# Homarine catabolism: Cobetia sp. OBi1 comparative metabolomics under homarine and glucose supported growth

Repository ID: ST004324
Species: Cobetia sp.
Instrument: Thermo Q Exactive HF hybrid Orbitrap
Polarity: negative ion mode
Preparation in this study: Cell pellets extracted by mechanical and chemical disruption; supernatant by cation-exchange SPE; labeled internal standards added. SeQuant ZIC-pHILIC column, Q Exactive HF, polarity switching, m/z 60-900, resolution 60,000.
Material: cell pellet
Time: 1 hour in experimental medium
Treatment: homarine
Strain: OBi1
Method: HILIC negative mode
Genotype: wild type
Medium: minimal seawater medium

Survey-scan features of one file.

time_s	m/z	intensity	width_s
580	80.974	4.5e5	54
580	144.969	3.4e5	19
581	193.979	6.2e5	19
581	197.973	4.2e5	20
581	125.945	3.4e5	17
581	123.948	3.2e5	19
588	134.864	5.8e5	87
588	94.924	7.8e5	10
588	286.912	4.9e5	7
589	208.934	2.6e6	8
589	210.931	1.1e6	8
589	95.979	4.0e5	11
589	312.909	3.1e5	8
590	96.969	4.7e7	70
591	175.060	6.2e6	10
591	132.867	9.0e5	86
592	160.061	5.8e7	12
592	116.071	4.2e6	12
592	130.956	1.2e6	8
592	218.020	5.2e5	10
592	132.953	4.8e5	7
593	142.050	7.7e6	13
594	245.043	2.1e6	11
594	169.833	5.7e5	9
594	167.836	4.6e5	9
599	334.027	6.5e5	9
599	343.112	4.9e5	8
600	80.964	1.5e6	47
600	93.033	3.7e5	23
600	126.904	3.3e5	4
602	61.987	4.2e6	15
602	109.040	5.3e5	8
602	123.901	4.5e5	11
602	182.043	4.4e5	9
602	210.059	3.1e5	13
607	118.050	4.5e5	12
607	286.912	3.1e5	28
608	116.927	4.7e5	15
613	128.031	1.3e6	16
619	166.054	6.0e5	46
621	116.927	5.5e5	28
623	115.003	4.9e5	14
624	173.957	4.6e5	31
627	194.939	3.0e5	30
628	172.957	4.5e6	32
628	154.947	1.3e6	31
629	232.924	5.7e5	31
636	441.038	7.2e5	5
641	65.013	6.2e5	4
642	123.901	5.4e5	63
645	61.001	6.7e5	12
646	267.072	1.9e8	13
646	289.054	1.1e6	16
646	91.058	5.2e5	11
646	535.152	2.6e7	13
646	237.061	8.0e5	12
646	557.134	5.5e5	19
646	288.120	4.1e5	11
646	145.051	3.7e5	5
646	92.024	3.1e5	5
646	68.013	3.1e5	5
648	241.012	4.6e5	11
648	283.264	3.2e5	284
649	65.013	4.4e5	5
649	145.061	3.8e5	12
652	142.050	1.4e6	11
652	98.060	3.3e5	8
654	165.019	1.8e6	9
654	121.028	7.3e5	11
654	61.001	3.5e5	10
655	441.037	9.0e5	8
657	126.904	1.2e7	3
657	80.916	1.1e6	3
657	78.918	9.5e5	3
657	160.061	5.9e5	7
657	132.867	4.8e5	4
657	134.864	3.8e5	4
657	121.051	3.5e5	4
657	215.032	3.5e5	5
657	159.077	3.5e5	7
658	208.934	8.1e5	4
658	210.931	3.1e5	4
659	61.987	3.0e6	8
659	96.984	3.1e5	111
660	212.075	7.2e7	208
661	94.979	3.6e7	129
661	95.979	2.0e6	125
661	76.969	1.5e6	123
661	93.033	3.7e5	292
661	210.059	3.7e5	89
662	157.061	8.3e6	12
663	61.987	2.9e6	5
663	96.976	1.2e6	87
664	173.957	7.1e5	21
664	331.027	4.2e5	12
664	346.056	3.6e5	13
665	194.905	3.1e5	66
666	172.957	6.7e6	22
666	61.987	2.6e6	22
666	154.946	1.8e6	23
666	232.924	7.9e5	20
666	116.927	5.2e5	15
666	174.954	5.1e5	22
666	310.902	4.3e5	20
668	106.040	4.3e6	11
668	107.035	1.1e6	10
668	132.056	5.7e5	16
668	145.051	4.7e5	10
668	65.013	4.6e5	4
668	92.024	3.8e5	14
668	105.045	3.1e5	7
668	353.060	3.0e5	23
668	120.056	3.0e5	10
669	662.102	5.9e5	13
676	135.944	7.0e5	77
677	188.056	4.9e5	12
678	98.966	8.3e5	26
681	214.048	2.9e6	12
681	306.077	5.1e5	13
685	320.011	8.4e5	17
686	102.055	4.3e6	13
687	146.045	4.0e7	13
687	128.034	3.6e6	14
687	168.027	5.8e5	21
689	315.081	6.4e5	12
690	500.202	1.1e6	11
693	61.987	2.6e6	9
694	126.904	9.0e5	3
694	208.934	3.7e5	4
694	389.126	3.4e5	4
696	353.149	3.0e6	14
696	217.083	6.3e5	14
696	352.146	4.2e5	13
697	61.987	2.4e6	11
697	132.056	6.0e5	7
698	109.040	8.6e5	10
698	91.029	4.7e5	9
698	110.984	3.0e5	14
699	96.976	8.9e5	39
700	135.944	6.5e5	52
702	172.957	5.0e6	35
703	174.954	3.3e5	35
704	132.029	3.1e6	13
705	88.039	3.3e5	14
706	91.029	5.0e5	20
707	232.924	5.5e5	32
707	173.957	4.9e5	35
708	142.050	4.2e5	13
709	116.927	5.0e5	58
713	268.086	6.9e5	13
714	154.946	1.3e6	35
717	109.040	9.7e5	22
717	132.056	6.9e5	25
719	61.987	1.9e6	10
720	171.006	3.7e5	13
721	194.939	3.4e5	32
726	147.029	3.1e6	10
726	129.018	4.6e5	7
727	121.043	9.3e6	10
727	83.024	1.2e6	80
727	77.053	3.7e5	10
728	117.018	4.0e6	10
729	126.904	3.2e6	3
729	267.072	1.8e6	3
729	98.966	1.3e6	4
729	80.916	5.1e5	4
729	208.934	4.8e5	3
729	78.918	4.6e5	4
729	91.021	3.0e5	214
730	61.987	2.4e6	16
730	73.028	3.3e5	35
732	171.015	1.3e6	10
732	323.029	6.3e5	13
737	145.013	1.6e6	11
737	101.023	5.7e5	14
739	109.040	7.8e5	24
739	91.029	4.1e5	22
740	83.024	9.9e5	25
742	353.149	3.4e6	14
742	352.146	4.9e5	14
752	96.976	5.5e5	14
756	116.927	5.2e5	29
757	95.979	7.9e5	79
759	165.019	1.0e6	11
759	96.976	4.9e5	4
764	133.013	2.5e6	12
764	259.022	5.1e5	17
764	126.904	3.3e5	4
768	100.984	3.5e5	138
769	96.976	5.0e5	20
774	61.987	1.8e6	10
775	482.102	5.1e5	14
778	91.029	4.8e5	31
779	61.987	1.8e6	4
779	107.035	5.6e5	10
784	61.987	1.7e6	8
784	96.976	4.9e5	11
789	565.048	3.6e5	11
792	96.959	3.2e5	15
800	91.029	4.0e5	16
807	171.991	1.1e6	11
807	259.022	3.8e5	14
809	96.976	4.3e5	6
810	275.089	4.6e5	12
823	61.987	1.7e6	25
826	107.035	1.1e6	13
826	118.941	5.5e5	6
826	205.035	4.2e5	4
827	106.040	4.4e6	17
827	109.040	1.0e6	16
827	132.056	6.9e5	13
827	91.029	6.3e5	16
827	145.051	5.5e5	12
827	65.013	4.4e5	20
827	148.051	3.5e5	10
827	136.051	3.3e5	11
827	120.056	3.1e5	14
829	88.987	1.7e6	7
830	114.935	3.2e5	162
831	140.976	3.1e6	10
831	95.983	1.5e6	10
831	255.233	4.9e5	323
831	337.906	4.0e5	19
832	214.081	3.9e5	34
833	205.159	4.0e5	210
833	620.850	3.3e5	9
834	96.959	1.1e9	14
834	97.958	8.4e6	15
834	195.926	2.7e6	13
834	79.956	2.3e6	14
834	61.996	1.1e6	24
834	227.059	3.6e5	12
834	81.952	3.2e5	13
834	198.927	3.1e5	12
834	100.954	3.1e5	9
835	194.927	1.7e8	14
835	176.916	2.2e6	13
835	174.937	9.4e5	32
835	61.001	8.5e5	22
835	314.877	6.6e5	13
835	294.891	5.6e5	10
835	390.862	5.5e5	10
836	292.895	4.1e6	10
836	216.909	2.1e6	18
836	505.856	6.8e5	10
836	254.894	4.5e5	19
836	448.915	4.3e5	12
836	198.918	3.7e5	11
836	95.951	3.7e5	13
836	97.029	3.4e5	12
837	97.207	8.7e5	13
837	84.008	7.0e5	17
838	97.963	1.7e6	14
838	96.941	1.7e6	12
838	96.712	9.5e5	13
838	314.865	3.7e5	13
838	61.115	3.6e5	20
838	407.889	3.0e5	10
839	61.987	2.9e6	13
839	98.966	4.4e5	27
839	100.959	3.6e5	13
839	91.021	3.4e5	39
839	98.023	3.3e5	17
839	105.018	3.0e5	19
840	128.034	4.1e5	45
840	123.901	3.8e5	34
841	97.009	7.0e5	16
841	61.017	3.9e5	10
842	96.909	4.1e5	7
845	96.712	4.0e5	4
848	118.941	8.5e5	39
849	107.035	1.1e6	5
849	132.056	6.3e5	5
859	191.019	8.0e6	11
859	111.008	5.5e5	11
868	254.991	3.2e5	11
870	194.927	1.1e6	3
872	65.013	5.2e5	22
872	131.035	3.4e5	16
872	122.035	3.2e5	5
873	116.927	2.5e6	125
874	117.928	3.0e5	29
875	194.905	1.2e6	116
876	82.029	3.1e5	25
878	61.987	1.7e6	14
885	100.984	3.0e5	47
887	96.976	3.0e5	11
888	61.987	1.7e6	16
891	96.976	3.3e5	11
902	95.979	4.6e5	29
905	61.987	1.4e6	8
906	96.959	1.3e7	18
906	194.927	8.9e5	3
906	98.955	5.2e5	11
906	118.941	4.0e5	26
908	61.987	1.5e6	4
914	118.941	3.7e5	7
917	61.987	1.5e6	11
917	134.894	3.9e5	4
932	61.987	1.4e6	24
943	202.119	5.9e5	22
949	61.987	1.2e6	13
954	95.979	4.4e5	51
964	132.056	5.9e5	23
964	122.035	3.0e5	11
967	61.987	1.6e6	8
970	134.894	3.3e5	4
972	107.035	1.4e6	34
972	145.051	5.6e5	28
972	131.035	3.6e5	14
972	105.045	3.1e5	42
982	96.976	3.1e5	7
983	95.979	4.4e5	19
983	100.984	3.5e5	89
987	96.976	3.0e5	7
991	100.984	3.5e5	9
1000	96.976	3.2e5	7
1010	131.035	3.6e5	24
1010	120.056	3.3e5	68
1010	105.045	3.2e5	59
1010	122.035	3.0e5	14
1013	100.984	3.8e5	57
1014	61.987	1.4e6	22
1015	128.034	4.2e6	8
1016	244.167	3.0e5	26
1019	122.035	3.4e5	21
1028	95.979	4.4e5	88
1031	136.051	3.3e5	82
1035	122.035	3.0e5	4
1044	61.987	1.4e6	28
1044	96.969	5.0e5	24
1057	238.892	3.4e5	12
1066	61.987	1.1e6	4
1070	122.035	4.1e5	9
1075	61.987	1.1e6	10
1075	137.940	3.1e5	107
1080	61.987	1.3e6	7
1083	122.035	3.2e5	14
1087	135.944	8.3e5	239
1089	95.979	4.1e5	44
1091	61.987	1.2e6	15
1091	122.035	3.8e5	17
1103	61.987	1.3e6	6
1107	100.984	3.8e5	95
1110	61.987	1.2e6	15
1111	91.029	7.9e5	99
1111	92.024	6.0e5	42
1111	82.029	4.4e5	59
1111	96.969	4.2e5	150
1111	105.045	3.3e5	31
1111	107.024	3.2e5	43
1111	86.024	3.0e5	184
1112	132.056	7.2e5	124
1112	122.035	4.0e5	9
1125	61.987	1.1e6	5
1127	122.035	3.4e5	13
1132	95.979	3.9e5	23
1134	122.035	3.2e5	5
1135	92.024	4.8e5	30
1136	183.112	7.0e5	31
1138	61.987	1.3e6	11
1139	122.035	3.4e5	8
1139	82.029	3.1e5	25
1155	95.979	4.2e5	70
1159	100.984	3.5e5	18
1160	61.987	1.2e6	20
1169	61.987	1.2e6	11
1197	122.035	4.0e5	9
1198	93.033	3.1e5	392
1199	61.987	1.3e6	8
1199	210.059	3.5e5	17
1202	61.001	3.4e5	37
1206	82.029	4.0e5	130
1212	122.035	4.2e5	23
1213	100.984	4.1e5	52
1219	61.987	1.2e6	10
1219	95.979	4.4e5	18
1224	122.035	3.9e5	7
1224	86.024	3.2e5	164
1229	136.051	5.0e5	82
1229	95.024	3.2e5	137
1230	61.987	1.1e6	7
1234	92.024	5.5e5	94
1236	61.987	1.0e6	4
1241	98.024	3.0e5	87
1242	61.987	1.2e6	7
1243	122.035	4.4e5	16
1248	100.984	3.9e5	57
1249	95.979	4.0e5	31
1252	61.987	1.1e6	15
1259	122.035	4.9e5	9
1259	134.035	3.8e5	111
1261	96.969	3.4e5	5
1262	95.979	3.8e5	8
1264	136.051	4.1e5	6
1264	95.024	3.2e5	6
1265	122.035	3.9e5	6
1273	122.035	4.3e5	5
1275	61.987	1.3e6	22
1275	96.969	3.5e5	16
1276	136.051	5.0e5	34
1276	122.035	4.4e5	9
1276	95.979	3.9e5	41
1276	95.024	3.6e5	32
1288	122.035	3.8e5	5
1294	122.035	4.2e5	6
1295	61.987	1.1e6	13
1295	96.969	3.4e5	32
1304	122.035	3.7e5	11
1312	61.987	1.3e6	10
1312	100.984	4.3e5	39
